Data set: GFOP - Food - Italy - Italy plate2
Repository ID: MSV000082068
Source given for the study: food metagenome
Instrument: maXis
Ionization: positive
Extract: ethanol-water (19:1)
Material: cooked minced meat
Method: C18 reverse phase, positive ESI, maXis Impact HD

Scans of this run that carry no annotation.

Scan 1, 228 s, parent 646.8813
(70.065,34)
(101.070,43)
(129.101,30)
(147.077,239)
(173.128,104)
(201.123,72)
(226.155,140)
(227.101,48)
(244.129,999)
(245.132,89)
(325.221,45)
(369.243,31)
(409.273,28)
(416.213,52)
(438.310,36)
(440.258,40)
(535.362,39)
(606.431,38)
(634.429,83)
(635.428,40)
(644.011,91)

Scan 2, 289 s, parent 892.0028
(136.077,632)
(137.081,80)
(169.133,176)
(181.097,395)
(183.151,149)
(197.126,173)
(211.147,199)
(212.145,85)
(258.106,156)
(264.136,133)
(275.107,169)
(280.169,89)
(292.130,999)
(293.133,285)
(294.138,75)
(310.212,138)
(342.239,363)
(343.242,118)
(367.234,82)
(404.146,97)
(421.171,826)
(421.247,74)
(422.177,156)
(439.259,96)
(617.288,130)
(681.419,392)
(681.917,281)
(682.420,129)
(682.927,86)
(730.372,230)
(745.939,150)
(746.440,125)
(787.393,125)
(799.491,80)
(825.950,94)
(891.998,714)

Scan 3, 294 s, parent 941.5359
(136.076,400)
(169.134,158)
(181.097,284)
(183.150,80)
(197.128,180)
(211.144,122)
(231.171,161)
(258.108,127)
(264.136,73)
(275.104,108)
(292.130,999)
(293.134,147)
(310.214,89)
(324.230,101)
(404.145,78)
(421.172,788)
(422.175,151)
(441.306,262)
(442.315,89)
(518.224,77)
(615.873,128)
(617.291,135)
(672.412,87)
(672.919,89)
(730.379,215)
(730.954,230)
(731.449,148)
(731.955,93)
(787.403,68)
(795.974,82)
(825.957,118)
(826.457,132)
(826.962,83)
(882.497,139)
(882.995,83)
(941.537,928)

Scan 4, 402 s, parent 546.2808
(104.108,23)
(125.000,62)
(146.981,186)
(147.990,23)
(164.992,20)
(167.982,30)
(184.074,999)
(185.076,75)
(337.276,85)
(338.279,127)
(339.281,25)
(483.249,27)
(484.254,86)
(543.322,58)
(544.329,27)

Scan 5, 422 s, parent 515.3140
(104.107,337)
(146.980,202)
(164.994,33)
(184.075,55)
(313.275,282)
(314.272,36)
(415.228,36)
(459.249,999)
(460.252,154)
(478.327,30)

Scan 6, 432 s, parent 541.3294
(104.108,255)
(146.983,191)
(184.072,34)
(339.291,141)
(475.215,25)
(485.265,999)
(486.267,159)
(539.320,23)

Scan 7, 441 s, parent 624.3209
(393.971,26)
(455.988,23)
(475.993,28)
(477.990,45)
(540.006,117)
(558.015,37)
(622.029,999)

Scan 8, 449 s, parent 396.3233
(87.054,46)
(254.285,795)
(255.289,127)
(337.206,32)
(350.319,66)
(396.322,999)

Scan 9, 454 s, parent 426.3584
(85.030,437)
(144.100,126)
(265.254,55)
(367.280,52)
(426.358,999)

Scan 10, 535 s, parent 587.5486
(184.075,24)
(558.015,42)
(584.389,28)
(584.885,46)
(587.550,999)

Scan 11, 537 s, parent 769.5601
(86.097,26)
(146.983,67)
(184.074,999)
(185.075,41)
(203.178,27)
(341.304,75)
(342.310,21)
(575.505,28)
(597.490,50)
(627.534,278)
(628.534,127)
(629.543,47)
(721.479,45)
(722.482,24)
(758.566,85)
(759.573,28)

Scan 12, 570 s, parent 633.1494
(223.061,55)
(224.064,23)
(225.045,22)
(225.065,50)
(227.053,24)
(285.013,48)
(297.086,31)
(299.062,50)
(300.057,45)
(301.059,72)
(303.064,23)
(355.070,106)
(356.074,47)
(357.072,135)
(358.068,54)
(359.021,38)
(372.102,25)
(373.103,28)
(431.094,25)
(633.151,999)

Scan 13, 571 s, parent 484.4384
(85.030,287)
(144.098,50)
(425.360,136)
(426.370,54)
(484.436,999)

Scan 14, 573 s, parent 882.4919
(104.108,37)
(246.908,22)
(303.988,45)
(305.981,999)
(306.982,189)
(307.982,39)
(577.515,48)
(879.750,41)
(880.476,153)
(880.748,38)
(882.495,289)

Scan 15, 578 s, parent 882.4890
(283.998,34)
(289.985,22)
(303.988,57)
(305.981,999)
(306.983,176)
(307.981,48)
(577.521,25)
(879.745,39)
(880.477,123)
(880.740,25)
(882.491,302)

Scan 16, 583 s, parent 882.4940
(284.001,31)
(303.987,41)
(305.981,999)
(306.982,170)
(307.982,50)
(577.517,31)
(578.525,27)
(879.740,82)
(880.477,144)
(880.748,47)
(882.493,352)

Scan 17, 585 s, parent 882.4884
(104.103,22)
(268.004,27)
(284.001,31)
(289.985,27)
(303.987,59)
(305.980,999)
(306.982,168)
(307.979,75)
(575.504,27)
(577.522,28)
(601.510,21)
(879.744,68)
(880.475,168)
(880.740,47)
(882.492,387)

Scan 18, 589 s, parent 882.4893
(104.108,36)
(283.996,35)
(303.985,41)
(305.981,999)
(306.984,187)
(307.981,56)
(577.519,27)
(627.537,38)
(879.740,69)
(880.481,96)
(880.743,43)
(882.489,314)

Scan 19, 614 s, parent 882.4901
(104.104,35)
(246.916,23)
(284.001,31)
(303.985,82)
(305.981,999)
(306.983,139)
(307.986,56)
(341.306,25)
(577.520,47)
(601.518,23)
(627.536,44)
(879.743,97)
(880.480,96)
(880.746,89)
(882.488,383)

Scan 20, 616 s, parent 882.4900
(102.089,21)
(104.105,23)
(246.904,20)
(284.002,29)
(303.986,37)
(305.982,999)
(306.983,143)
(307.982,38)
(578.524,25)
(597.484,23)
(601.519,20)
(627.536,44)
(879.740,129)
(880.477,82)
(880.745,102)
(882.493,324)

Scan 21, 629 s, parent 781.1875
(125.001,21)
(146.982,133)
(184.074,999)
(185.076,27)
(223.062,22)
(225.056,22)
(299.064,20)
(355.070,42)
(356.071,29)
(357.071,43)
(359.029,23)
(577.518,39)
(599.501,56)
(723.494,65)
(724.492,23)
(781.188,244)

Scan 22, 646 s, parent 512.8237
(224.238,63)
(225.239,54)
(236.237,999)
(237.242,189)
(252.273,34)
(254.247,115)
(264.269,554)
(265.273,107)
(282.281,75)

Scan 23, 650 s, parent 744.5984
(109.102,44)
(121.103,40)
(184.074,539)
(252.269,231)
(253.270,45)
(264.269,999)
(265.275,218)
(282.280,116)
(283.280,97)
(300.292,39)
(306.286,43)
(308.302,45)
(337.281,64)
(534.525,100)
(535.530,38)
(546.527,346)
(547.529,194)
(548.532,91)
(564.537,192)
(565.540,107)
(603.534,76)
(605.549,266)
(606.554,80)
(726.586,125)
(727.584,50)

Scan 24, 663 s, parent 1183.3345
(109.102,23)
(265.252,22)
(266.257,22)
(307.263,83)
(308.271,33)
(309.278,478)
(310.282,81)
(311.282,26)
(1180.337,36)
(1180.857,49)
(1181.343,70)
(1183.333,999)

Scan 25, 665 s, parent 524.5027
(238.251,35)
(250.254,158)
(251.258,37)
(264.268,29)
(298.353,34)
(381.328,38)
(522.598,999)

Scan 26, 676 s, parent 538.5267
(252.269,94)
(253.259,31)
(264.269,999)
(265.272,198)
(281.298,39)
(282.280,503)
(283.285,131)
(299.304,76)
(318.796,22)
(336.801,62)
(354.816,22)
(381.803,86)
(426.797,66)
(471.796,21)
(489.801,25)
(502.505,32)
(520.516,50)
(536.615,75)

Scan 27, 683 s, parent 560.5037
(282.279,31)
(560.503,999)

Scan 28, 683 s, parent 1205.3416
(266.258,31)
(307.262,75)
(309.281,325)
(310.283,74)
(525.379,33)
(1202.357,43)
(1202.868,27)
(1203.372,38)
(1205.346,999)

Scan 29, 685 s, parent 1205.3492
(265.252,32)
(307.262,85)
(309.279,237)
(310.284,72)
(914.628,22)
(1202.865,25)
(1203.375,37)
(1205.352,999)

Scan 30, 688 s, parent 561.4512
(250.255,168)
(262.253,999)
(263.256,108)
(264.272,259)
(265.271,44)
(280.264,189)
(281.278,39)
(282.279,153)
(284.296,41)
(310.312,100)
(546.519,52)
(559.374,39)
(559.515,458)
(561.453,134)

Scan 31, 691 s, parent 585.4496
(529.384,49)
(585.449,999)

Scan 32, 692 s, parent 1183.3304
(265.253,30)
(307.265,67)
(309.278,249)
(310.281,69)
(311.279,13)
(1180.349,15)
(1180.863,41)
(1181.360,42)
(1183.333,999)

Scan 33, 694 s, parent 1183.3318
(265.254,32)
(307.264,57)
(308.270,22)
(309.280,231)
(310.283,72)
(1180.859,36)
(1181.356,18)
(1183.336,999)

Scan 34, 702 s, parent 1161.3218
(283.267,46)
(307.258,42)
(309.278,373)
(310.281,70)
(1157.318,202)
(1157.819,354)
(1158.318,134)
(1158.830,107)
(1159.329,51)
(1159.818,57)
(1161.324,999)

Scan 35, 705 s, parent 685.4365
(685.437,999)

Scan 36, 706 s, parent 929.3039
(309.279,119)
(319.245,56)
(929.304,999)

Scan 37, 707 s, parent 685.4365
(685.437,999)

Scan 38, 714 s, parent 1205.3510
(265.254,21)
(307.264,36)
(308.265,12)
(309.280,151)
(310.285,33)
(613.428,11)
(914.623,12)
(1202.371,25)
(1202.871,27)
(1203.380,28)
(1205.349,999)

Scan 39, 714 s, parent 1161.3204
(265.257,53)
(307.265,57)
(309.281,240)
(1156.826,54)
(1157.330,264)
(1157.822,299)
(1158.329,175)
(1158.835,80)
(1159.318,56)
(1161.322,999)

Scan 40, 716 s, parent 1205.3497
(307.262,40)
(308.270,16)
(309.280,180)
(310.286,47)
(569.398,13)
(613.428,19)
(914.638,20)
(914.955,19)
(1202.879,22)
(1205.348,999)
